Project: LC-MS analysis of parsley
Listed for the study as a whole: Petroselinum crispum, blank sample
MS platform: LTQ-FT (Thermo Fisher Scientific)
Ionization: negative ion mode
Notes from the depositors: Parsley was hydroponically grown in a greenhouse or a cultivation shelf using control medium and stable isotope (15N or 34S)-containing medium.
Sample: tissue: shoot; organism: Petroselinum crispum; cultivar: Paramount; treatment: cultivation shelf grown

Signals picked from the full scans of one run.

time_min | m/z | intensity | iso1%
44.10 | 777.320 | 1.9e4 | -
44.10 | 451.218 | 1.7e4 | -
44.10 | 367.198 | 1.6e4 | -
44.10 | 619.261 | 1.6e4 | -
44.10 | 555.206 | 1.6e4 | -
44.16 | 373.187 | 1.1e5 | 17
44.16 | 383.135 | 1.1e5 | 16
44.16 | 835.360 | 8.5e4 | 48
44.16 | 1093.360 | 5.5e4 | -
44.16 | 871.383 | 5.2e4 | -
44.16 | 877.293 | 4.8e4 | -
44.16 | 1129.380 | 4.2e4 | -
44.16 | 587.198 | 4.1e4 | -
44.16 | 475.182 | 4.1e4 | -
44.16 | 379.197 | 3.5e4 | -
44.16 | 1019.454 | 3.1e4 | -
44.16 | 833.357 | 2.2e4 | -
44.16 | 369.118 | 1.9e4 | -
44.16 | 839.303 | 1.8e4 | -
44.16 | 499.213 | 1.8e4 | -
44.16 | 389.181 | 1.0e4 | -
44.22 | 905.364 | 8.2e4 | -
44.22 | 465.198 | 6.6e4 | -
44.22 | 723.141 | 4.1e4 | -
44.22 | 459.113 | 3.3e4 | -
44.22 | 663.285 | 3.0e4 | -
44.22 | 763.266 | 3.0e4 | -
44.22 | 415.124 | 2.8e4 | -
44.22 | 941.391 | 2.6e4 | -
44.22 | 631.233 | 2.5e4 | -
44.22 | 631.166 | 1.8e4 | -
44.22 | 203.082 | 1.6e4 | -
44.28 | 603.155 | 1.1e5 | -
44.28 | 651.269 | 7.4e4 | -
44.28 | 613.253 | 5.7e4 | -
44.28 | 697.279 | 5.3e4 | -
44.28 | 550.180 | 4.3e4 | -
44.28 | 964.834 | 2.9e4 | -
44.28 | 849.356 | 2.5e4 | -
44.28 | 560.325 | 1.9e4 | -
44.28 | 347.171 | 1.8e4 | -
44.28 | 523.244 | 1.3e4 | -
44.33 | 615.193 | 5.9e4 | -
44.33 | 736.187 | 5.2e4 | -
44.33 | 477.198 | 5.0e4 | -
44.33 | 943.407 | 4.2e4 | -
44.33 | 413.145 | 4.1e4 | -
44.33 | 531.167 | 2.6e4 | -
44.33 | 895.380 | 1.8e4 | -
44.33 | 789.666 | 1.7e4 | -
44.33 | 771.399 | 1.6e4 | -
44.38 | 597.240 | 9.4e4 | 28
44.38 | 967.436 | 8.6e4 | -
44.38 | 679.151 | 8.5e4 | -
44.38 | 881.399 | 6.4e4 | -
44.38 | 779.330 | 5.8e4 | -
44.38 | 855.381 | 3.2e4 | -
44.38 | 527.236 | 3.2e4 | -
44.38 | 417.214 | 2.9e4 | -
44.44 | 687.213 | 1.3e5 | -
44.44 | 589.250 | 1.3e5 | 33
44.44 | 921.434 | 1.1e5 | 46
44.44 | 566.245 | 1.1e5 | -
44.44 | 461.239 | 6.5e4 | -
44.44 | 917.402 | 4.5e4 | -
44.44 | 539.228 | 3.6e4 | -
44.44 | 691.247 | 2.5e4 | -
44.44 | 959.689 | 2.4e4 | -
44.44 | 673.225 | 2.3e4 | -
44.44 | 269.087 | 1.6e4 | -
44.49 | 457.171 | 5.7e4 | -
44.49 | 715.244 | 5.4e4 | -
44.49 | 935.418 | 5.2e4 | -
44.49 | 559.164 | 3.9e4 | -
44.49 | 461.166 | 2.7e4 | -
44.49 | 473.202 | 2.7e4 | -
44.57 | 697.364 | 8.6e4 | 36
44.63 | 813.374 | 9.0e4 | -
44.63 | 458.187 | 8.4e4 | -
44.63 | 485.166 | 5.9e4 | -
44.63 | 729.390 | 5.6e4 | -
44.63 | 769.385 | 5.5e4 | -
44.63 | 509.130 | 5.1e4 | -
44.63 | 812.362 | 3.6e4 | -
44.63 | 610.573 | 2.3e4 | -
44.69 | 762.224 | 1.2e5 | -
44.69 | 593.281 | 6.5e4 | -
44.69 | 695.349 | 4.0e4 | -
44.69 | 609.145 | 3.2e4 | -
44.69 | 764.230 | 2.5e4 | -
44.69 | 261.077 | 2.4e4 | -
44.69 | 653.199 | 1.6e4 | -
44.76 | 431.099 | 1.6e5 | -
44.76 | 699.377 | 7.6e4 | -
44.76 | 453.139 | 6.6e4 | -
44.76 | 494.152 | 5.4e4 | -
44.76 | 611.162 | 5.3e4 | -
44.76 | 347.117 | 4.5e4 | -
44.76 | 781.230 | 3.2e4 | -
44.81 | 561.182 | 9.2e4 | -
